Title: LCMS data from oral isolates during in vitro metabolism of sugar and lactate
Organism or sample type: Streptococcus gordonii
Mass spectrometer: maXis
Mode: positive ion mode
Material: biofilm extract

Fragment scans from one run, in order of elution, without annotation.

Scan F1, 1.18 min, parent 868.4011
188.0704	32
205.0987	15
244.1269	31
249.1283	13
250.1167	16
301.1521	14
325.1474	12
339.1695	14
372.0949	12
398.2015	59
453.2057	14
481.2343	15
511.2446	26
644.0123	14
651.2854	16
669.3166	17
681.3256	23
868.4024	100

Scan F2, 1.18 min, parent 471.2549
129.0655	20
155.0818	38
171.0767	26
186.1241	20
187.1055	28
188.0689	26
205.0966	30
226.1184	24
244.0896	23
244.1317	71
245.1349	19
343.1942	25
355.6575	27
447.1400	20
453.1487	26
463.2212	22
468.2879	20
471.2549	100

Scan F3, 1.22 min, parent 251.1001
120.0800	23
137.0620	12
147.0997	12
149.0249	15
152.0342	22
154.0692	12
166.0880	33
175.0861	13
180.0612	15
192.0905	18
204.1211	12
207.0488	13
207.1200	14
223.0808	12
229.0412	13
233.1254	17
246.0625	13
251.0987	100

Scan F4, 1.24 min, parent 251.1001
120.0851	9
133.0470	11
134.0014	9
136.0062	9
150.0519	10
152.0323	13
163.0880	9
166.0864	17
173.1062	11
195.0765	8
202.0507	9
207.1114	9
217.1168	9
222.0930	9
224.0479	8
231.0576	9
249.1255	10
251.0992	100

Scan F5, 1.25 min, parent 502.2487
166.0529	15
171.0718	9
187.1078	100
188.0664	9
188.1113	17
189.0836	14
197.1277	12
199.0725	15
205.0958	12
212.0964	11
227.1357	9
289.1415	9
292.0694	10
300.9967	9
316.1481	11
352.1273	12
485.1187	13
502.2518	11

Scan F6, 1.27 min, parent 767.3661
129.1008	20
151.0311	22
268.1267	25
271.1365	21
279.1017	23
284.1414	21
396.2111	22
413.2231	31
435.6751	22
451.1256	50
459.6862	23
553.6793	22
567.2540	29
569.1506	21
577.2785	21
595.2946	27
765.2943	24
767.3658	100

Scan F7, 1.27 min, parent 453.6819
225.0901	20
229.1227	18
256.1110	17
286.1430	31
303.0878	22
334.1094	19
348.1613	16
348.6516	21
353.1438	18
359.1154	20
360.1193	29
378.1823	18
390.2270	17
409.1648	27
446.6772	16
451.2349	24
452.1687	17
453.6799	100

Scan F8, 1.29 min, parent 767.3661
147.0756	16
157.0977	15
199.1166	16
252.1308	19
283.1382	22
286.1646	16
292.1137	15
309.1537	19
359.1871	15
396.1821	26
494.2315	16
544.2371	16
552.5842	16
603.2036	16
622.0218	21
623.0422	16
623.7780	16
767.3607	100

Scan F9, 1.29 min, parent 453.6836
120.0898	16
143.0773	21
145.0959	17
225.1225	18
227.0277	16
238.0894	16
247.1079	22
275.1140	19
286.1376	17
294.1615	18
355.1364	17
357.1758	18
369.1869	25
377.0251	18
421.1553	19
429.1819	16
451.2252	29
453.6797	100

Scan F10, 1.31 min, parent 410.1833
146.0612	15
171.0753	47
187.1027	24
195.0727	22
197.1007	21
211.1372	15
213.1238	26
245.1221	18
303.1496	28
304.1332	17
327.1796	28
332.1382	45
339.1888	16
344.1211	15
350.0946	16
353.1852	20
402.1743	16
410.1824	100

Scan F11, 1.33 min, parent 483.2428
147.0768	11
171.0770	10
197.1027	11
198.1154	17
214.1270	11
217.1184	19
226.1142	11
274.1405	21
283.0712	10
285.1542	10
341.2115	10
384.1973	11
396.1880	13
410.2120	16
410.7037	10
438.7158	10
481.2479	11
483.2426	100

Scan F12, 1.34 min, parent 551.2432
127.0849	12
136.0765	20
203.1040	47
212.0936	11
245.0989	16
294.1424	35
310.1270	12
333.1826	11
337.1449	14
365.1786	41
366.1749	13
383.1478	13
423.1919	11
434.7537	10
456.1574	11
480.2079	40
481.2087	13
551.2412	100

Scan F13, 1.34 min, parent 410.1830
99.0546	18
127.0849	21
187.1062	18
190.0861	17
205.0966	22
217.1005	19
230.1163	17
270.1053	17
283.1896	18
292.1087	20
300.1240	20
324.1467	20
332.1361	61
361.6544	20
364.1596	22
365.0939	18
402.1765	31
410.1834	100

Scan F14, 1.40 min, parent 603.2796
131.0825	13
143.0816	13
155.0820	13
166.0537	25
171.0744	20
187.1117	13
199.1089	12
200.1008	11
262.1093	10
263.1048	45
320.1264	40
417.1765	100
418.1796	14
419.1779	12
432.1716	17
433.1761	11
483.2336	13
603.2772	49

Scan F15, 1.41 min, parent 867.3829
171.0757	13
191.0670	10
301.1204	14
325.1562	11
414.1903	20
426.2024	16
436.2118	15
438.1938	11
441.2164	13
511.1649	11
511.2457	62
512.2525	17
539.7340	11
602.3146	11
671.7012	11
681.3155	20
682.3142	22
867.3845	100

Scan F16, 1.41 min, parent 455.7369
143.0780	19
171.0772	17
197.0971	12
242.1140	22
271.1564	13
286.1357	14
296.1071	19
310.1602	17
377.6874	32
402.1625	12
402.2064	15
446.1746	17
452.7398	13
453.1680	42
453.6682	27
454.1619	21
454.1941	13
455.7380	100

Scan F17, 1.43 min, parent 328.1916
110.0727	35
147.1129	65
155.0816	67
177.1092	39
199.1082	39
211.1460	56
242.1425	54
243.1026	42
244.1644	44
246.1063	38
264.1570	35
280.0934	36
285.2794	41
292.6786	35
295.0805	37
301.1889	55
320.1316	53
328.1960	100

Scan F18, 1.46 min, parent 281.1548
103.0534	18
120.0807	100
127.0887	10
129.1015	10
130.0859	8
143.0817	10
144.0884	8
147.1143	18
155.0803	10
166.0843	10
205.0720	8
208.1271	8
209.1217	8
233.1241	10
235.1064	9
244.1664	23
254.0781	7
281.1531	14

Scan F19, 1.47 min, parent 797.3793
185.0878	8
268.1269	7
327.1688	7
337.1503	7
374.1661	14
375.1956	7
424.2118	7
431.1850	8
544.2349	20
545.2413	10
622.0293	7
624.2619	9
641.2845	38
642.2844	18
698.3091	14
698.3563	8
705.9726	10
797.3751	100

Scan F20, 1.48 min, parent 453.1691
129.1083	17
143.0797	24
147.0768	19
244.1277	26
246.1062	43
255.1451	18
275.1044	22
281.1202	16
283.1761	20
318.1277	27
341.1121	16
361.6543	18
377.6907	44
378.1910	41
406.1953	18
414.2257	26
447.2333	15
453.1662	100

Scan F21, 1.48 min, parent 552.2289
116.0203	13
129.1031	13
136.0758	59
181.1418	13
203.1030	100
226.1201	14
256.0997	15
350.1310	19
362.4117	14
367.1665	15
373.1630	14
381.1402	13
425.1879	14
430.1844	13
437.1928	15
447.1803	16
509.1419	13
552.2304	49

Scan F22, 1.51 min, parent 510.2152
171.0721	13
191.0696	12
244.1267	51
247.1090	8
318.1294	16
324.1509	14
335.1632	14
362.1617	9
381.1745	59
382.1712	9
414.2346	12
417.1792	10
427.1518	8
432.1702	10
434.1687	11
467.1809	9
492.2161	9
510.2120	100

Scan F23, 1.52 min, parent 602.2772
143.0811	19
143.1164	10
155.0815	10
171.0762	46
172.0783	13
191.0647	25
214.1158	11
242.1129	35
243.1143	17
262.1054	25
263.0996	11
265.1372	10
412.2156	14
417.1758	11
432.1710	100
433.1764	13
483.2405	14
602.2742	85

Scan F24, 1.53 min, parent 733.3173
127.0880	25
155.0821	17
171.0740	18
205.0825	16
244.1277	19
245.1270	17
246.1129	25
276.1204	26
318.1258	35
319.1418	18
373.1663	46
432.1732	20
450.2078	18
488.2350	53
489.2344	33
644.0052	100
730.3392	16
733.3117	56

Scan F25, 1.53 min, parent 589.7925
130.0909	14
171.0761	12
259.1375	19
262.1095	11
267.1144	15
283.1376	15
325.1131	11
377.6979	11
414.2320	14
418.1834	14
427.1833	19
450.1909	13
511.2867	16
512.2896	14
572.1937	11
587.3024	11
588.2919	12
589.7903	100

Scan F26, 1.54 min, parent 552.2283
136.0764	78
177.0986	13
186.0659	14
187.0695	18
203.1013	100
203.1391	15
244.1309	18
261.1233	19
318.1370	23
350.1385	13
360.1384	15
366.1650	29
404.6648	13
413.1481	13
447.1925	17
495.2225	15
549.5618	13
552.2327	45

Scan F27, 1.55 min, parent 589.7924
129.1008	10
185.0899	10
226.1181	14
242.1139	16
318.1309	16
360.1346	11
370.1752	10
383.1832	10
396.1903	10
453.1700	12
474.2365	13
488.2362	13
499.6710	11
511.2775	11
517.7623	23
525.6831	11
588.2728	15
589.7906	100

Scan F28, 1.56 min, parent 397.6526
129.1026	12
130.1602	10
155.0804	23
187.0744	12
200.0840	10
225.0855	11
236.0750	11
247.0916	26
269.1153	12
307.1812	10
321.1350	10
325.1262	10
374.0133	11
374.6602	11
387.1512	10
389.1352	10
395.6844	10
397.6526	100

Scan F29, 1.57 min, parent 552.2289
130.1610	12
136.0732	55
173.0697	11
203.1029	100
204.1065	23
223.0869	13
247.0971	11
255.1389	12
261.0119	11
353.1292	14
366.1679	15
397.6621	13
412.0889	12
437.2200	17
513.2473	15
516.2033	12
520.6895	13
552.2304	51

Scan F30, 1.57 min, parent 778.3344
144.0799	40
181.0642	13
206.0936	15
286.1479	13
338.1671	14
380.1541	16
398.2016	22
436.2255	13
489.2336	20
549.2470	17
578.3514	13
592.2772	24
593.2640	16
595.2969	14
629.7922	14
707.2840	21
776.3665	30
778.3376	100

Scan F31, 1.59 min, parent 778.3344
144.0780	18
161.1061	16
268.1257	11
335.0234	11
344.1676	17
365.0422	11
454.1365	11
512.2513	12
531.1776	10
643.9937	12
655.7508	10
667.2111	11
678.2419	11
691.3660	10
734.3049	12
757.2944	10
776.4289	10
778.3328	100

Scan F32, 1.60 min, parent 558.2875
111.0731	11
127.0872	11
143.0811	15
143.1194	24
157.0804	13
173.0856	11
246.1051	100
259.1088	18
285.1936	11
301.1109	11
313.1839	27
370.1743	11
443.1891	12
474.4749	13
475.7502	12
481.6896	14
511.1952	12
558.2827	51

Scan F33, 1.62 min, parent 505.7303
127.0866	28
155.0798	25
171.0751	24
214.1224	20
244.1271	100
260.1251	31
268.1302	38
305.1267	22
357.1776	24
396.1812	25
398.2091	20
431.1945	21
432.6773	21
467.2235	31
495.2308	32
502.7140	20
503.2118	68
503.7202	56

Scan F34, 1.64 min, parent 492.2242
110.0706	31
155.0854	31
187.1070	100
244.1308	48
269.1283	21
315.1665	38
318.1357	22
377.1554	20
379.1419	29
403.4925	26
443.2144	25
447.6958	36
449.5144	22
449.8483	22
454.1951	37
466.8155	21
490.2312	21
492.2236	43

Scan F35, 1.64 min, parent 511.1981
110.0686	17
143.1202	20
211.0226	25
221.0553	17
256.1348	18
261.1469	21
298.1136	19
373.1554	20
375.6605	17
376.1639	22
381.1674	27
397.1256	19
412.2272	17
418.1711	18
437.1638	18
468.5443	17
503.6693	22
511.1985	100

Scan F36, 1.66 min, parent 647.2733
103.0516	7
127.0849	7
163.0398	8
348.0500	10
400.6551	9
413.0872	8
438.7088	8
483.2469	13
502.7316	9
532.6829	7
603.2452	15
604.2549	8
644.0071	88
644.2822	8
645.0133	35
645.2913	10
645.7477	14
647.2719	100

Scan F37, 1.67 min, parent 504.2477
127.0853	16
171.0748	18
214.1300	34
226.1181	21
244.1297	59
268.1296	17
344.1770	39
385.1922	18
394.1730	14
413.0953	16
420.1717	15
459.5214	14
496.7256	15
501.2652	15
502.2142	57
502.2575	23
502.7259	18
504.2495	100

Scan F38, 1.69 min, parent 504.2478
127.0968	12
155.0788	22
165.1072	13
171.0760	30
183.1078	15
197.1054	15
214.1287	33
244.1289	49
245.1325	15
260.1252	23
274.1434	14
331.1623	13
384.1971	14
395.2005	12
420.6681	13
497.2110	21
502.7196	27
504.2456	100

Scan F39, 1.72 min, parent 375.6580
120.0811	22
177.1025	23
208.0410	15
223.1089	15
225.0769	15
240.0643	17
242.0891	17
244.0438	15
252.0804	28
259.0991	16
261.0955	16
263.1834	15
268.1289	26
268.1627	15
327.1101	24
367.6590	15
368.6601	46
375.6562	100

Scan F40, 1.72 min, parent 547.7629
147.0807	17
155.0835	18
236.1466	17
315.1751	18
318.1271	32
343.1753	50
344.1799	16
414.2038	26
439.7113	21
444.1950	17
474.7305	20
475.2280	16
483.2562	17
485.2452	16
503.2351	23
503.7414	16
513.2463	21
547.7643	100

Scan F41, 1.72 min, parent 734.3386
115.0470	6
171.0751	6
197.1026	6
197.1306	6
283.1427	8
395.1292	7
423.0363	6
513.6245	6
523.2173	6
589.7838	7
606.0077	6
622.0252	13
644.0078	38
645.0153	12
660.6675	6
663.3035	11
732.3629	6
734.3403	100

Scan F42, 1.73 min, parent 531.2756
143.0792	26
143.1154	28
145.1007	18
171.0767	45
173.0896	20
189.0874	22
191.1014	30
230.1151	22
231.1062	19
261.0826	17
296.1824	17
343.1651	31
361.1708	100
362.1798	32
441.1968	19
454.8406	20
483.2407	21
531.2731	25

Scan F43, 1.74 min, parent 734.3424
100.9912	14
116.0675	19
130.9995	14
319.0129	15
377.0136	14
396.1823	26
440.1608	14
495.7238	14
563.6284	14
565.2328	18
622.0321	15
644.0116	91
645.0089	27
663.2969	30
690.3248	15
731.3210	15
731.3847	14
734.3406	100

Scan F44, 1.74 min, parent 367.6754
187.1098	18
195.0794	14
236.0977	14
241.1177	14
250.1157	16
258.0814	14
285.1118	13
297.0976	15
297.1343	32
323.1388	13
326.1725	15
332.8667	14
339.1164	15
340.1756	15
363.1509	14
365.1320	36
365.1816	17
367.6761	100

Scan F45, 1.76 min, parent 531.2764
143.0822	9
144.0909	10
145.0984	12
159.0732	9
171.0762	21
191.1007	9
226.1232	10
230.1091	11
244.1320	10
254.1179	9
272.1230	10
343.1590	33
344.1694	9
361.1712	100
362.1710	19
442.2287	11
513.2622	9
531.2791	49

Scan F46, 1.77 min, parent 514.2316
114.0544	18
143.0784	20
155.0819	40
171.0740	19
226.1152	17
244.1279	22
247.1111	27
280.0968	14
285.1018	14
304.1235	33
364.2327	14
386.1493	13
400.2172	14
411.6648	13
417.1771	21
452.6878	29
511.2234	14
514.2311	100

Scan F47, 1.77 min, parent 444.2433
130.0500	7
147.0749	16
158.0446	6
171.0722	8
173.0958	8
173.1273	12
201.1184	6
215.1362	10
244.1283	100
245.1320	13
263.1040	12
341.2189	6
350.1883	6
369.6940	8
402.1810	6
405.2182	9
442.7324	6
444.2418	13

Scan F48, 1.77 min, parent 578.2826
127.0863	21
189.0924	20
217.1163	38
244.1277	26
284.7827	18
291.0298	18
316.1649	17
318.1277	27
326.1797	25
376.6814	22
383.7129	17
410.1479	18
470.2101	21
501.1801	24
569.2898	17
569.7783	27
576.2776	22
578.2802	100

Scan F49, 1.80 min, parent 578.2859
120.0680	12
187.0662	18
217.1182	23
244.1252	11
258.0366	10
275.0866	10
323.1710	12
384.7427	11
411.1723	10
450.2255	26
457.8336	11
470.2493	10
488.2152	11
574.7347	10
575.2758	13
576.2340	13
576.7634	10
578.2831	100

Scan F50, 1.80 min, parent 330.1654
106.0496	26
121.0119	9
149.0599	11
149.1343	10
158.0896	11
174.1132	9
194.0966	9
197.1279	100
198.1322	19
212.0704	13
219.1332	10
225.1239	31
243.0379	17
262.1481	9
263.0543	9
277.0740	9
285.1189	20
312.1508	29

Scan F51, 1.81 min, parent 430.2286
110.0706	3
129.1022	6
143.0808	10
143.1160	7
147.0757	4
155.0785	2
171.0767	16
172.0759	3
186.1229	3
189.0815	3
214.1157	2
246.1157	3
260.1245	100
261.1257	12
284.1612	2
341.1731	3
428.2471	13
430.2303	10

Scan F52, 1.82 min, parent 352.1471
97.9898	6
128.0328	13
134.0659	6
149.0565	5
167.0796	6
183.0593	6
197.1222	6
219.1096	8
221.9528	6
247.1025	7
254.0915	7
269.1315	6
270.1512	6
309.1411	6
324.1090	6
326.0826	6
334.1354	11
352.1455	100

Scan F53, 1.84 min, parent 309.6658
103.0542	8
120.0805	100
121.0827	8
129.1026	8
143.0820	9
147.1104	7
171.0751	8
177.1017	96
178.0703	6
178.1045	12
205.0952	18
208.1196	7
226.1552	7
236.1357	7
240.0217	8
244.1643	32
245.1677	7
301.1859	15

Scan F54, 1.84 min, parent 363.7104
115.0869	67
143.0834	100
155.0778	27
200.1019	30
224.9783	23
244.1662	65
261.1128	29
269.0988	22
278.1184	22
278.1616	22
289.0401	22
301.1873	29
328.1162	22
328.1905	33
333.1813	33
361.1887	44
361.6902	21
363.7073	40

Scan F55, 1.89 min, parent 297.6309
120.0815	26
129.0670	21
146.0613	21
163.0423	24
164.0682	24
171.0767	21
196.0887	21
206.0337	22
211.1441	22
239.0887	21
257.2458	65
266.7731	23
269.1219	37
275.1200	100
277.1272	22
289.1165	84
291.1197	24
295.1354	25

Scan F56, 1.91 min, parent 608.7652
243.1493	21
261.1177	17
289.1133	18
306.0800	20
332.1555	16
341.1807	17
433.1992	28
438.2174	19
452.6660	17
475.7025	18
476.7250	16
544.2236	18
544.7149	37
545.7354	17
561.7449	16
605.2831	19
606.7906	44
608.7591	100

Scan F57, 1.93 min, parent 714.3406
115.0868	10
195.0739	10
199.1093	13
224.0987	10
226.1185	23
229.1505	9
260.1213	11
261.1177	9
351.1595	9
383.1921	13
400.2200	14
430.2139	11
457.2460	12
543.2339	23
544.2405	8
570.2856	20
711.2523	8
714.3405	100

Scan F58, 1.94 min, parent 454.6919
120.0571	14
134.9962	13
145.0607	12
172.0797	12
173.0987	17
189.0874	15
197.1261	41
261.1220	100
270.1443	21
276.1059	29
327.1317	19
345.1412	19
349.1900	22
371.6692	12
392.7179	20
410.6560	12
414.2327	19
454.6889	72

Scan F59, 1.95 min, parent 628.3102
129.1038	7
141.1017	5
147.1136	8
160.0802	4
171.0751	8
238.1149	10
244.1643	33
246.1750	4
314.1176	18
315.1074	4
315.1957	5
317.1459	10
386.1532	5
483.1057	6
509.3172	4
625.0314	7
626.2361	4
628.3085	100

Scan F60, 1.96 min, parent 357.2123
127.0873	8
143.0845	4
155.0804	7
161.0269	9
167.0770	4
197.1241	6
198.0622	4
201.0817	4
226.1136	6
229.1546	100
230.1589	7
244.1246	5
254.1258	4
286.1766	11
291.7805	4
311.2061	11
339.1972	8
357.2127	15

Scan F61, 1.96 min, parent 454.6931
173.0924	18
197.1282	83
198.1330	21
216.0957	18
249.1298	19
261.1229	100
262.1232	28
270.1455	21
332.1671	20
349.1944	22
349.2000	21
355.1980	18
383.7053	24
392.7115	30
414.2339	27
448.2163	19
452.7062	22
454.6958	45

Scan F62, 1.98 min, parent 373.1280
105.0356	18
129.1023	22
131.0010	71
149.0104	51
174.9888	20
177.0082	100
178.0109	27
195.0181	36
197.1319	37
227.1238	18
247.1246	16
253.0809	16
271.0969	17
281.0798	26
299.0862	29
303.0790	16
361.1302	20
371.2246	23

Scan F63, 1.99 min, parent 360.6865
110.0708	27
129.1031	20
131.0042	17
156.0780	24
163.0765	25
166.0933	21
197.1293	43
235.0728	32
244.1637	27
254.0021	19
262.1221	26
282.1757	17
299.0916	32
317.1018	49
327.1257	18
338.1744	18
345.0714	19
360.6870	100

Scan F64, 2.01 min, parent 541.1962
197.1282	7
215.1379	2
283.1051	100
284.1079	19
287.0643	2
299.0702	12
317.0787	13
318.0817	5
335.0887	11
345.0751	28
346.0774	6
346.1580	9
346.6619	5
363.0846	20
364.0890	3
373.1697	2
383.1944	3
539.2787	6

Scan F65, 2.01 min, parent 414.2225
219.1102	100
220.1121	12
237.1207	13

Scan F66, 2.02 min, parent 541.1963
283.1051	100
284.1077	9
299.0695	6
317.0797	6
335.0901	9
336.0916	3
345.0736	14
346.6582	2
363.0853	13
539.2812	2

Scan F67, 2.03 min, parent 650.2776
171.0754	28
174.0870	16
187.0680	22
189.0874	52
230.1098	18
240.0940	25
258.1063	26
261.1234	19
299.0709	22
335.0921	24
374.2028	51
389.1010	34
446.1861	18
462.2015	37
521.7574	81
522.2665	49
522.7587	20
650.2786	100

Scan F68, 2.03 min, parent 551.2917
110.0717	17
155.0917	12
249.0964	10
266.1252	16
267.1242	10
280.0951	21
305.1289	14
315.1290	12
419.1447	20
420.7228	11
421.6519	18
422.1607	11
424.1874	14
436.2255	13
437.2289	11
486.7446	18
487.2287	11
551.2916	100

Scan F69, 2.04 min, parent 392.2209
101.0709	8
129.0647	12
169.1328	7
171.0763	6
197.1279	100
198.1311	14
244.1642	13
261.1222	5
301.1870	5
317.0795	6
328.1896	9
328.6940	7
335.0884	6
345.0742	8
363.0817	5
363.7137	5
383.2196	4
392.2187	7

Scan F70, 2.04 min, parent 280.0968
119.0495	10
148.0159	10
149.0200	11
155.0775	10
181.0427	15
183.0566	12
184.0650	11
193.0150	20
193.1107	12
197.1257	19
211.0047	10
220.1094	13
224.0151	10
243.1076	16
252.0613	10
261.1230	29
273.1589	11
280.0967	100

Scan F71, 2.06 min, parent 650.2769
141.0704	16
171.0752	57
189.0866	87
228.0965	21
258.1066	56
259.1084	16
317.0807	34
335.0915	18
374.2020	49
386.1666	27
389.1004	19
446.1829	34
462.1944	35
517.2292	28
521.7580	85
522.2597	50
522.7648	22
650.2738	100

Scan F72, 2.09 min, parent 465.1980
120.0805	12
130.0503	6
143.0829	15
170.0526	7
171.0760	13
205.0830	10
233.1243	5
244.1287	4
261.1239	5
272.1349	4
289.1199	4
294.1429	4
318.1287	25
319.1333	4
334.1386	5
371.6690	5
416.7250	4
465.1967	100

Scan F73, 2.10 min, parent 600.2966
143.0826	34
143.1169	17
171.0763	93
172.0790	14
189.0861	87
228.0905	16
242.1143	47
260.1220	14
263.1088	16
299.1358	16
320.1271	14
412.2183	61
413.2204	22
417.1763	24
430.1920	100
431.1917	21
470.2530	15
600.2936	74

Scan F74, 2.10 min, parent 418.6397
149.0233	39
167.0796	46
171.1141	35
218.0856	36
229.1539	100
230.1609	44
245.9501	39
261.1219	46
281.1035	38
291.1091	44
329.0972	36
348.1037	41
354.1115	68
354.1395	43
360.0340	61
364.0490	44
376.1491	37
416.6991	36
